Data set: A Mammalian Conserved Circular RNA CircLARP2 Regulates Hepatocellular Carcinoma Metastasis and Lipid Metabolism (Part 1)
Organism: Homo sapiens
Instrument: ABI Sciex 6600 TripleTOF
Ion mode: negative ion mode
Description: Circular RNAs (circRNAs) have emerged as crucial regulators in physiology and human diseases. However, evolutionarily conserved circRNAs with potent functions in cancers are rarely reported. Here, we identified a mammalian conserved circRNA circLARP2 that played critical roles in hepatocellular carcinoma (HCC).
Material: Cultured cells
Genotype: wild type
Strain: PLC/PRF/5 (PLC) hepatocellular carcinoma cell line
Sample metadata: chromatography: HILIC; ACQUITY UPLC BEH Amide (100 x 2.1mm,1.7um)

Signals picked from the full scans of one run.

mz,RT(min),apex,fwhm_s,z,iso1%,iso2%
1754.9176,13.84,2.3e5,5,2,116,-
1137.8104,13.84,1.8e5,7,-,-,-
1250.8012,13.84,1.6e5,7,-,-,-
1703.3716,13.84,1.5e5,9,1,131,-
215.0507,13.84,1.2e5,6,-,-,-
850.6711,13.85,8.6e5,14,-,-,-
859.2166,13.85,8.0e5,10,-,-,-
930.6934,13.85,4.8e5,14,-,-,-
1674.8882,13.85,4.6e5,7,1,87,-
975.6720,13.85,2.1e5,15,-,-,-
667.5546,13.85,1.9e5,12,-,-,-
943.6580,13.87,4.6e5,13,-,-,-
938.6891,13.87,2.5e5,11,1,87,-
1692.3804,13.89,1.4e5,7,-,-,-
802.5623,13.89,9.4e4,13,-,-,-
990.6567,13.91,7.8e5,15,1,37,-
851.6647,13.91,6.4e5,15,1,55,-
1004.6202,13.91,2.5e5,16,1,81,-
1482.2470,13.91,2.1e5,6,1,69,59
1664.3603,13.91,2.0e5,8,1,92,94
872.6863,13.92,8.3e5,7,1,66,19
876.6858,13.92,7.3e5,12,1,50,18
728.6441,13.92,6.0e5,7,1,53,-
973.6757,13.92,4.2e5,10,-,-,-
1732.3546,13.92,1.1e5,4,-,-,-
1759.3610,13.92,1.1e5,6,-,-,-
1057.6401,13.94,7.1e5,11,1,49,20
826.6833,13.94,5.6e5,7,1,51,18
944.6642,13.94,3.5e5,14,1,51,-
1072.6053,13.94,1.5e5,6,1,74,-
808.6245,13.94,1.2e5,6,-,-,-
917.6526,13.96,5.9e5,11,1,61,48
1125.6271,13.96,3.4e5,8,1,60,21
784.6261,13.96,1.9e5,7,-,-,-
634.6156,13.96,1.8e5,6,1,51,-
1041.6605,13.96,1.6e5,7,-,-,-
834.6606,13.96,1.5e5,11,-,-,-
1080.6425,13.96,1.4e5,6,-,-,-
1063.6566,13.98,9.9e5,8,1,54,21
1262.8021,13.98,4.1e5,7,1,69,29
1131.6454,13.98,4.0e5,7,1,48,15
985.6414,13.98,3.6e5,7,-,-,-
1148.8071,13.98,2.6e5,6,1,79,-
1011.6416,13.98,2.1e5,9,1,95,-
1193.6177,13.98,1.9e5,9,1,52,-
256.9559,13.98,1.7e5,14,-,-,-
987.6434,13.98,1.4e5,8,-,-,-
1079.6296,13.98,1.3e5,8,-,-,-
230.9563,13.98,1.3e5,14,-,-,-
1121.6177,13.98,9.7e4,4,-,-,-
1115.5977,13.98,9.4e4,4,-,-,-
654.6066,13.99,9.6e5,6,1,44,8
1053.6273,13.99,2.0e5,7,1,48,39
1199.6328,13.99,1.6e5,7,1,59,-
608.6005,13.99,1.2e5,5,-,-,-
1330.7900,13.99,1.1e5,6,1,75,-
1184.7850,13.99,9.8e4,4,1,53,-
624.5959,14.01,1.7e5,6,1,54,-
790.6008,14.01,1.2e5,15,-,-,-
306.9201,14.01,1.2e5,10,-,-,-
238.9322,14.01,9.4e4,7,-,-,-
248.9613,14.03,8.1e5,11,-,-,-
316.9490,14.03,6.1e5,10,-,-,-
844.6900,14.03,4.9e5,7,-,-,-
894.6242,14.03,4.7e5,9,1,65,-
304.9150,14.03,4.3e5,12,-,-,-
514.8948,14.03,1.6e5,7,-,-,-
372.9031,14.03,1.2e5,9,-,-,-
954.7029,14.03,1.2e5,8,-,-,-
294.9541,14.03,1.1e5,9,-,-,-
300.9031,14.03,1.1e5,5,-,-,-
440.8903,14.03,1.0e5,9,-,-,-
747.5677,14.03,9.7e4,9,-,-,-
310.9322,14.05,7.0e5,10,-,-,-
378.9197,14.05,4.6e5,9,-,-,-
1507.3187,14.05,3.1e5,8,1,93,59
384.9368,14.05,3.0e5,8,-,-,-
732.6351,14.05,2.4e5,9,-,-,-
952.7451,14.05,1.9e5,8,-,-,-
1046.7765,14.05,1.9e5,7,-,-,-
822.5797,14.05,1.8e5,6,-,-,-
962.6132,14.05,1.6e5,11,-,-,-
1575.3059,14.05,1.4e5,5,1,127,-
781.5098,14.05,1.3e5,5,-,-,-
218.9827,14.05,1.2e5,7,-,-,-
362.9420,14.05,1.0e5,8,-,-,-
774.5304,14.06,7.0e5,8,1,47,-
692.9557,14.06,5.9e5,8,1,47,-
791.5401,14.06,5.0e5,7,1,58,19
1100.7475,14.06,4.5e5,6,1,61,22
771.6445,14.06,4.5e5,7,1,66,-
692.2709,14.06,3.4e5,6,-,-,-
446.9077,14.06,2.1e5,10,-,-,-
452.9247,14.06,1.7e5,8,-,-,-
1168.7372,14.06,1.6e5,5,-,-,-
722.6348,14.06,1.4e5,7,1,54,-
726.5434,14.06,1.4e5,8,-,-,-
728.5393,14.06,1.3e5,5,-,-,-
762.5828,14.06,1.0e5,7,-,-,-
940.8026,14.06,9.7e4,5,-,-,-
